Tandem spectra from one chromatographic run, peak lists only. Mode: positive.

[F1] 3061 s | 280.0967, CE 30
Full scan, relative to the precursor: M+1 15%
57.071 7
118.943 10
135.946 37
136.954 9
149.024 100
150.027 17
153.956 27
160.990 13
177.993 13
179.000 22
191.071 7
196.003 10
205.016 6
209.081 12
221.047 15

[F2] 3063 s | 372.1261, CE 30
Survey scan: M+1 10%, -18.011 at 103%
64.045 18
68.036 19
88.069 18
91.058 36
129.055 34
129.979 22
130.140 18
184.970 81
195.092 18
195.936 19
208.956 50
226.967 100
227.017 53
269.014 61
286.002 19

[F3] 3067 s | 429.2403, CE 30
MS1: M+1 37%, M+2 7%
52.678 24
82.824 24
91.592 100
110.488 27
327.078 61
327.159 26
337.459 32

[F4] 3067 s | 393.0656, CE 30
57.071 13
71.086 19
72.089 6
149.024 100
150.027 55
151.028 8
167.034 11
168.037 5
191.071 8
192.074 6
209.081 10
210.085 8
248.913 8
266.925 8
308.972 6

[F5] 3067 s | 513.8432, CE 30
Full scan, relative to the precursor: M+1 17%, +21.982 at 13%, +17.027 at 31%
137.103 74
155.120 81
191.037 74
241.945 73
245.982 71
249.755 75
257.094 77
408.279 81
426.798 100

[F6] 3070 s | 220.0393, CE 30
59.050 49
87.045 88
89.061 50
95.086 60
103.040 100
133.102 64
135.945 64
136.953 60
151.084 45
160.990 49
161.134 53
171.818 44
179.001 84
201.165 41
205.159 76

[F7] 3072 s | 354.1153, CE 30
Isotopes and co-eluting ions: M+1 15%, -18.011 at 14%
150.878 40
157.101 47
203.831 52
235.148 50
269.013 100
284.208 48
303.722 53

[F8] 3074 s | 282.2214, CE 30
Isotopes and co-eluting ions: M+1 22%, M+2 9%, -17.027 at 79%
56.009 5
57.071 4
58.012 4
112.896 4
114.994 4
115.884 4
160.156 5
221.048 5
223.064 6
223.170 5
225.043 9
239.095 4
282.222 100

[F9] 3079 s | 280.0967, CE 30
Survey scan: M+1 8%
57.071 8
118.943 10
135.946 36
136.954 9
149.024 100
150.027 16
153.956 24
160.990 13
162.969 4
177.993 13
179.001 20
191.070 6
196.003 9
205.017 6
209.081 11
221.047 15

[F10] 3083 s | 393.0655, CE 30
57.071 12
58.074 4
71.086 17
72.089 5
149.024 100
150.027 56
151.029 7
167.034 11
191.070 9
192.074 5
209.082 12
210.085 7
248.914 8
266.925 8
308.972 5

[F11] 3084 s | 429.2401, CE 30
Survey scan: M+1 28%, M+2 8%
52.076 22
55.898 30
65.906 27
138.101 30
253.014 28
327.079 100
348.120 32

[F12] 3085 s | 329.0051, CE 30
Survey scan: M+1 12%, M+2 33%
98.985 100
159.042 13
174.992 8
184.969 13

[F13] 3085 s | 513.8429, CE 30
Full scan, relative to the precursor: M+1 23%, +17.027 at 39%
72.626 29
85.033 32
91.589 40
91.595 100
106.293 31
116.459 33
120.192 29
318.792 47
336.804 60
371.486 47
387.533 40
442.578 34

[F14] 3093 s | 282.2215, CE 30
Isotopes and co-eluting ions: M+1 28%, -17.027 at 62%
69.071 5
135.946 6
149.024 4
200.223 4
225.043 11
235.056 4
282.222 100

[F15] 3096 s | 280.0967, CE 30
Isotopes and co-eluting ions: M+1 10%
57.071 7
90.948 4
118.943 11
135.946 38
136.954 10
149.024 100
150.027 19
153.956 26
160.990 15
162.970 4
177.992 12
179.000 23
191.071 7
196.003 10
205.016 8
209.081 11
220.040 4
221.047 15

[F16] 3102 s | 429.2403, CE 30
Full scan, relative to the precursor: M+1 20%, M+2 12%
56.562 23
72.988 29
77.133 26
91.591 64
91.596 63
93.797 29
142.192 28
209.647 29
327.077 100
393.626 37

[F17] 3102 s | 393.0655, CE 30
57.071 13
71.086 23
72.089 6
149.024 100
150.027 55
151.029 7
167.034 10
168.037 6
191.070 7
192.074 5
208.884 5
209.081 9
210.085 6
226.894 5
248.915 11
266.925 14
308.973 9

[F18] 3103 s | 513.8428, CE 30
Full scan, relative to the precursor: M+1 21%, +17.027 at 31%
98.132 35
126.150 40
176.039 44
318.792 52
336.802 100
338.802 45
426.794 46
511.337 42

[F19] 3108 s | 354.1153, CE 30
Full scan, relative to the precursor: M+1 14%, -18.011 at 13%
63.967 61
157.102 68
210.972 54
227.863 63
269.014 100
270.838 71

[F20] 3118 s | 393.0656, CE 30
57.071 14
71.086 20
72.090 5
149.024 100
150.027 52
151.029 9
167.034 8
168.038 5
191.071 7
209.081 8
210.085 5
226.894 5
248.915 8
266.926 9
308.969 8

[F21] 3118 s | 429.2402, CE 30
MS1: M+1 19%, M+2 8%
55.039 34
136.939 46
304.721 42
327.078 100
359.220 46

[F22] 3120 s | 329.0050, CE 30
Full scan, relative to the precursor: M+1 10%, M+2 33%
98.985 100
159.042 14
174.993 9
176.990 6
184.970 12
227.017 5

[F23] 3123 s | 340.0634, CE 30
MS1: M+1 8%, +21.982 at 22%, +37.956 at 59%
92.036 37
153.194 43
213.924 72
231.933 67
236.952 100
269.014 54

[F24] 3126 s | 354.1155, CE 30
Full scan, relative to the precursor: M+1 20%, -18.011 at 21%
91.116 57
91.591 61
93.663 56
102.424 61
128.459 61
144.292 69
193.752 70
226.967 100
288.880 96

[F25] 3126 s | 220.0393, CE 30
55.899 26
87.045 41
95.086 32
103.040 43
105.071 45
115.077 36
118.943 97
123.081 32
135.946 50
136.953 100
155.934 48
181.177 39
203.144 51
205.159 81

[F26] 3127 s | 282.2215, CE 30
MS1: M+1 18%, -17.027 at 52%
56.045 3
69.071 5
85.066 3
95.087 5
135.946 5
185.041 4
223.066 6
225.044 9
282.222 100

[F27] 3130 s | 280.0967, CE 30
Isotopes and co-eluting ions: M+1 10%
57.071 8
118.943 13
135.946 41
136.954 9
149.024 100
150.027 17
153.956 27
160.990 16
162.970 5
177.993 15
179.001 23
191.071 6
196.003 10
205.017 5
209.082 10
220.040 5
221.047 18

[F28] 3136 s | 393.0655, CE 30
57.071 13
71.086 16
72.090 7
149.024 100
150.027 57
151.029 7
167.034 10
191.071 9
209.082 9
210.085 5
226.893 6
248.914 9
266.925 12
308.972 4

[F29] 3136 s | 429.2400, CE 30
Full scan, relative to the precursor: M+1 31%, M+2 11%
55.892 20
61.912 20
169.099 25
177.101 24
183.090 25
327.079 100

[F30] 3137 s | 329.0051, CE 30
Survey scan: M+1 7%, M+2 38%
98.985 100
159.042 13
174.992 8
184.970 14
227.017 5

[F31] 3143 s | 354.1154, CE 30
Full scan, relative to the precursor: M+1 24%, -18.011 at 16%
55.060 52
168.956 47
251.004 48
269.015 100

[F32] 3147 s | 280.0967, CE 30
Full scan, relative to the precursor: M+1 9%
57.071 8
118.943 10
135.946 42
136.954 8
149.024 100
150.027 16
153.956 24
160.990 17
177.992 14
179.000 22
191.071 7
196.003 8
205.016 7
209.081 10
221.047 14

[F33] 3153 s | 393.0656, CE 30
57.071 12
71.086 17
72.090 5
149.024 100
150.027 53
151.029 9
167.034 12
168.038 4
191.070 7
208.884 5
209.081 10
210.084 5
226.894 4
248.915 10
266.924 12
308.972 7

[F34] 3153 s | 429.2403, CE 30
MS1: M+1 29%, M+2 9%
80.877 45
128.140 46
320.675 48
327.077 100

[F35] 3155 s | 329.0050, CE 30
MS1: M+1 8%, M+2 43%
98.985 100
159.042 12
174.992 7
176.990 5
184.970 13
227.017 6

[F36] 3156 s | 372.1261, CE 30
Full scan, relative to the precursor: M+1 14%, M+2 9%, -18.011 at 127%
55.044 9
60.039 11
73.048 13
91.058 22
111.044 18
129.054 15
147.048 14
184.969 54
186.936 16
208.957 22
226.967 100
227.017 30
244.977 22
269.014 57
343.939 14

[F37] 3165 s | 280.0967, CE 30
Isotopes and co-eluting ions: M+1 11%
57.071 7
118.943 14
135.946 42
136.954 10
149.024 100
150.027 18
153.956 29
160.990 15
162.969 5
177.992 14
179.001 23
191.071 8
196.003 11
205.016 6
209.081 11
220.039 5
221.047 19

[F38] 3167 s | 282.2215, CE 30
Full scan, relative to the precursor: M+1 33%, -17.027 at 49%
50.078 3
69.071 4
109.102 5
135.946 5
145.065 4
223.063 5
225.044 8
282.222 100

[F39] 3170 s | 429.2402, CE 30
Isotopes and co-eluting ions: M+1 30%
53.926 25
100.004 28
156.096 28
327.078 100
328.078 43
348.810 32

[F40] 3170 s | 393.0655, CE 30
57.071 13
71.086 19
72.089 8
149.024 100
150.027 54
151.029 9
167.034 10
168.038 5
191.071 9
208.883 4
209.081 11
210.085 6
226.894 5
248.914 10
266.925 9
308.973 6

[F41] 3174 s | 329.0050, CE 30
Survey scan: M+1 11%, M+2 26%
98.985 100
159.042 13
174.992 10
176.989 5
184.969 14
227.017 7

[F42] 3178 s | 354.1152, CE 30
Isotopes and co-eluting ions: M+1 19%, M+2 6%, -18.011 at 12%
66.998 42
74.019 50
106.885 51
123.864 49
226.968 58
269.013 86
270.840 100
313.270 56

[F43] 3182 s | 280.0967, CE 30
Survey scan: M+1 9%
57.071 9
118.943 12
135.946 41
136.954 11
149.024 100
150.027 18
153.956 34
160.990 18
177.993 14
179.000 24
191.070 8
196.003 11
205.016 8
209.081 10
220.039 5
221.047 19

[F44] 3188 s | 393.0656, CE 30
57.071 15
71.086 16
72.090 5
149.024 100
150.027 48
151.029 6
167.034 9
168.038 5
191.071 6
192.074 4
209.082 9
210.085 8
226.894 5
248.915 11
266.926 12
308.972 7

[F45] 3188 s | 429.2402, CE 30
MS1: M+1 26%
63.019 24
248.916 29
301.026 35
314.948 32
327.079 100

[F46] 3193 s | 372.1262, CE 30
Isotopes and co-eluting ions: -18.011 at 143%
56.035 8
61.951 10
91.058 20
129.055 14
134.164 11
162.953 12
168.926 13
174.192 10
184.970 44
208.957 35
226.967 100
227.016 24
269.014 44
269.061 12

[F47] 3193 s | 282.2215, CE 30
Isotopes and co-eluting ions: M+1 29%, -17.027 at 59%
60.996 3
69.070 4
109.102 5
114.011 4
125.097 4
164.921 4
223.064 5
225.044 5
282.222 100

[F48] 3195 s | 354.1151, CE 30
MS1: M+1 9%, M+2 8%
52.059 44
99.123 54
144.083 52
226.967 99
251.003 84
269.016 100
311.061 94

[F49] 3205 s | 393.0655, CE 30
57.071 12
71.086 14
149.024 100
150.027 53
151.028 6
167.034 10
168.038 5
191.070 7
209.081 9
210.085 6
225.887 4
248.914 9
266.926 10
308.973 5

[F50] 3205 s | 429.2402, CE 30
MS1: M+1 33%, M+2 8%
65.888 26
69.071 26
115.105 26
124.124 37
315.946 31
327.079 100

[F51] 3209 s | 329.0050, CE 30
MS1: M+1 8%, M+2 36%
98.985 100
159.042 14
174.992 9
184.969 14
227.017 6

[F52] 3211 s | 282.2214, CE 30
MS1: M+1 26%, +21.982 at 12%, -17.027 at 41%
52.078 3
153.956 7
160.990 4
221.047 4
223.062 4
225.044 6
282.222 100

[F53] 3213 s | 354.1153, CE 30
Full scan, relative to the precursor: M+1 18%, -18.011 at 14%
52.362 35
53.652 38
61.551 42
67.431 47
91.594 90
95.175 47
102.574 46
103.716 47
104.436 43
105.694 46
106.220 51
108.786 59
136.757 55
269.014 100
288.881 62
301.855 50
306.473 54

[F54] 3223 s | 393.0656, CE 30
57.071 13
71.086 22
72.090 5
149.024 100
150.027 55
151.028 9
167.034 9
168.038 5
191.071 8
192.074 5
208.883 5
209.082 9
210.084 8
226.894 8
248.915 12
266.925 14
308.970 8

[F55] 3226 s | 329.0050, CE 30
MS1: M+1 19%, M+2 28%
98.985 100
159.042 15
174.993 10
176.990 6
184.969 12
227.017 5

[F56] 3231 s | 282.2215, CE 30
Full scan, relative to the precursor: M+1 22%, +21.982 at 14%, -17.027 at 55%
52.034 4
71.939 4
72.106 4
97.989 3
134.097 5
153.956 7
179.001 6
198.955 4
201.988 4
223.064 5
225.044 12
282.222 100

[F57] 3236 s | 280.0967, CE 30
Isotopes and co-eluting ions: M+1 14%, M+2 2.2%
57.071 6
90.948 4
118.943 13
130.980 4
135.946 45
136.954 9
149.024 100
150.027 19
153.956 32
160.990 18
162.969 4
177.993 16
179.001 27
191.071 7
196.003 11
205.016 9
209.081 10
220.039 4
221.047 19

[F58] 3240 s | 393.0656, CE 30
57.071 14
71.086 18
72.089 5
149.024 100
150.027 62
151.029 8
167.034 11
168.038 5
191.071 9
208.883 6
209.081 10
210.085 7
225.886 4
226.895 7
248.914 15
266.925 19
308.972 11

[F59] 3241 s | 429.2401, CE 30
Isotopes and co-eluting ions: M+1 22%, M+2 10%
90.389 32
91.593 100
105.385 33
159.333 33
160.588 28
327.080 86
359.517 29
399.447 30

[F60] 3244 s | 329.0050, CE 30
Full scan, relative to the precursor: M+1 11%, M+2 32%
98.985 100
159.042 15
174.992 11
184.970 13
227.017 7

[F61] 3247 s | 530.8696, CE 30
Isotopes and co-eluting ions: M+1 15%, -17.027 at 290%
320.794 37
338.803 100
363.795 27
380.850 35
381.799 27
393.369 23
426.799 35

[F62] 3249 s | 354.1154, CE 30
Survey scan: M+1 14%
109.891 44
226.968 71
269.013 100
270.840 62

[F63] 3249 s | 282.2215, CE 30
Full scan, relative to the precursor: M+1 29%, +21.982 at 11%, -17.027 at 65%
57.071 5
107.087 4
109.102 4
111.080 4
111.100 4
111.109 4
118.943 4
135.945 8
223.063 6
225.044 9
282.222 100

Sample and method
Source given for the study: Reticulitermes speratus
Acquired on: Q Exactive
This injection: isolate: SQMC_MT548; organism: Reticulitermes speratus; tissue: Secondary queen midgut content; sex: female
